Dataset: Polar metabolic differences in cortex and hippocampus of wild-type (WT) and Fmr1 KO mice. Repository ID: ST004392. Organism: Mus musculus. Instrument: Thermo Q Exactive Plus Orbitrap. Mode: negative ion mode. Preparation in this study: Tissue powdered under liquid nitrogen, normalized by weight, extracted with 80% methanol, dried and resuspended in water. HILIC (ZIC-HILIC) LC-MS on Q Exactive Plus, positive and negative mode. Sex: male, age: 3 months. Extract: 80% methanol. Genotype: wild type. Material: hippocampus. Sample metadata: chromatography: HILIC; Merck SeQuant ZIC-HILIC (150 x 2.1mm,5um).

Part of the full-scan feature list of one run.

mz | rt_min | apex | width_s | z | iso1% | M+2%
121.051 | 4.95 | 1.5e5 | 14 | - | - | -
105.045 | 4.95 | 1.4e5 | 16 | - | - | -
84.950 | 4.95 | 1.3e5 | 16 | - | - | -
134.035 | 4.95 | 1.1e5 | 16 | - | - | -
133.051 | 4.95 | 1.1e5 | 12 | - | - | -
122.035 | 4.95 | 9.7e4 | 14 | - | - | -
179.016 | 4.95 | 6.3e4 | 7 | - | - | -
187.061 | 4.95 | 5.5e4 | 9 | - | - | -
213.089 | 4.95 | 5.3e4 | 9 | - | - | -
329.021 | 4.95 | 5.3e4 | 15 | - | - | -
216.088 | 4.95 | 4.5e4 | 23 | - | - | -
122.024 | 4.95 | 4.3e4 | 39 | - | - | -
150.022 | 4.97 | 6.4e4 | 26 | - | - | -
327.085 | 4.97 | 6.3e4 | 43 | - | - | -
112.016 | 4.97 | 6.3e4 | 24 | - | - | -
425.014 | 4.97 | 6.0e4 | 33 | - | - | -
178.009 | 4.99 | 8.8e4 | 13 | - | - | -
443.075 | 4.99 | 6.3e4 | 24 | - | - | -
103.039 | 5.02 | 2.8e5 | 14 | - | - | -
245.078 | 5.02 | 9.6e4 | 21 | - | - | -
215.128 | 5.02 | 7.3e4 | 46 | - | - | -
179.017 | 5.04 | 7.3e4 | 13 | - | - | -
100.039 | 5.04 | 5.4e4 | 36 | - | - | -
151.039 | 5.04 | 4.8e4 | 19 | - | - | -
167.034 | 5.04 | 4.7e4 | 20 | - | - | -
162.957 | 5.04 | 4.3e4 | 17 | - | - | -
217.052 | 5.04 | 4.2e4 | 10 | - | - | -
199.999 | 5.04 | 4.1e4 | 20 | - | - | -
340.083 | 5.07 | 2.8e5 | 14 | - | - | -
279.068 | 5.07 | 2.0e5 | 12 | - | - | -
121.051 | 5.07 | 1.3e5 | 13 | - | - | -
401.083 | 5.07 | 1.2e5 | 13 | 1 | 18 | -
131.035 | 5.07 | 1.2e5 | 11 | - | - | -
148.051 | 5.07 | 8.4e4 | 6 | - | - | -
278.072 | 5.07 | 7.2e4 | 10 | - | - | -
189.077 | 5.07 | 6.0e4 | 6 | - | - | -
156.066 | 5.09 | 1.3e5 | 39 | - | - | -
178.025 | 5.09 | 9.1e4 | 20 | - | - | -
229.052 | 5.09 | 7.1e4 | 13 | - | - | -
178.009 | 5.11 | 7.6e4 | 9 | - | - | -
76.969 | 5.14 | 4.3e5 | 6 | - | - | -
379.101 | 5.14 | 1.9e5 | 16 | 1 | 18 | -
201.057 | 5.14 | 1.4e5 | 26 | - | - | -
437.068 | 5.14 | 1.3e5 | 17 | 1 | 22 | -
404.131 | 5.14 | 7.7e4 | 24 | 1 | 29 | -
198.078 | 5.14 | 6.7e4 | 11 | - | - | -
172.061 | 5.14 | 5.9e4 | 16 | - | - | -
124.050 | 5.14 | 4.9e4 | 9 | - | - | -
202.072 | 5.14 | 4.7e4 | 10 | - | - | -
187.032 | 5.16 | 1.2e5 | 7 | - | - | -
77.968 | 5.16 | 5.4e4 | 9 | - | - | -
343.095 | 5.16 | 4.1e4 | 16 | - | - | -
191.061 | 5.16 | 4.1e4 | 9 | - | - | -
143.107 | 5.19 | 3.5e5 | 24 | - | - | -
129.091 | 5.19 | 3.0e5 | 63 | - | - | -
129.018 | 5.19 | 2.7e5 | 11 | - | - | -
89.014 | 5.19 | 2.2e5 | 9 | - | - | -
146.024 | 5.19 | 9.0e4 | 197 | - | - | -
99.007 | 5.19 | 4.7e4 | 24 | - | - | -
315.034 | 5.19 | 9.3e4 | 17 | 1 | 10 | -
87.007 | 5.21 | 3.8e5 | 14 | - | - | -
91.039 | 5.21 | 3.5e5 | 21 | - | - | -
89.014 | 5.21 | 1.5e5 | 9 | - | - | -
131.035 | 5.21 | 1.1e5 | 6 | - | - | -
107.049 | 5.21 | 4.9e4 | 193 | - | - | -
162.957 | 5.21 | 4.5e4 | 10 | - | - | -
109.039 | 5.23 | 3.9e5 | 6 | - | - | -
89.049 | 5.23 | 1.5e5 | 6 | - | - | -
157.051 | 5.23 | 1.1e5 | 9 | - | - | -
150.066 | 5.23 | 1.1e5 | 13 | - | - | -
226.083 | 5.23 | 8.3e4 | 15 | - | - | -
133.051 | 5.23 | 7.6e4 | 6 | - | - | -
107.043 | 5.23 | 6.8e4 | 13 | - | - | -
146.071 | 5.23 | 5.6e4 | 13 | - | - | -
164.115 | 5.23 | 4.8e4 | 173 | - | - | -
140.071 | 5.23 | 4.4e4 | 72 | - | - | -
293.052 | 5.24 | 4.4e5 | 14 | - | - | -
328.045 | 5.24 | 2.5e5 | 29 | - | - | -
89.016 | 5.26 | 1.7e5 | 11 | - | - | -
309.026 | 5.26 | 8.0e4 | 13 | 1 | 11 | -
199.072 | 5.26 | 5.3e4 | 30 | - | - | -
162.022 | 5.26 | 4.4e4 | 16 | - | - | -
202.108 | 5.26 | 4.3e4 | 11 | - | - | -
186.958 | 5.26 | 4.3e4 | 7 | - | - | -
337.016 | 5.26 | 4.3e4 | 17 | - | - | -
329.037 | 5.26 | 6.7e4 | 9 | - | - | -
121.028 | 5.28 | 3.2e5 | 164 | - | - | -
134.046 | 5.28 | 1.8e5 | 7 | - | - | -
350.109 | 5.28 | 1.7e5 | 36 | 1 | 19 | -
604.286 | 5.28 | 1.7e5 | 3 | - | - | -
281.126 | 5.28 | 8.5e4 | 10 | - | - | -
346.119 | 5.28 | 6.5e4 | 16 | 1 | 11 | -
223.028 | 5.28 | 5.6e4 | 13 | - | - | -
154.946 | 5.28 | 5.0e4 | 11 | - | - | -
330.131 | 5.28 | 4.8e4 | 31 | - | - | -
131.070 | 5.28 | 4.8e4 | 11 | - | - | -
835.533 | 5.28 | 4.5e4 | 7 | - | - | -
223.039 | 5.30 | 2.1e5 | 19 | - | - | -
136.027 | 5.30 | 1.4e5 | 20 | - | - | -
258.079 | 5.30 | 1.3e5 | 24 | - | - | -
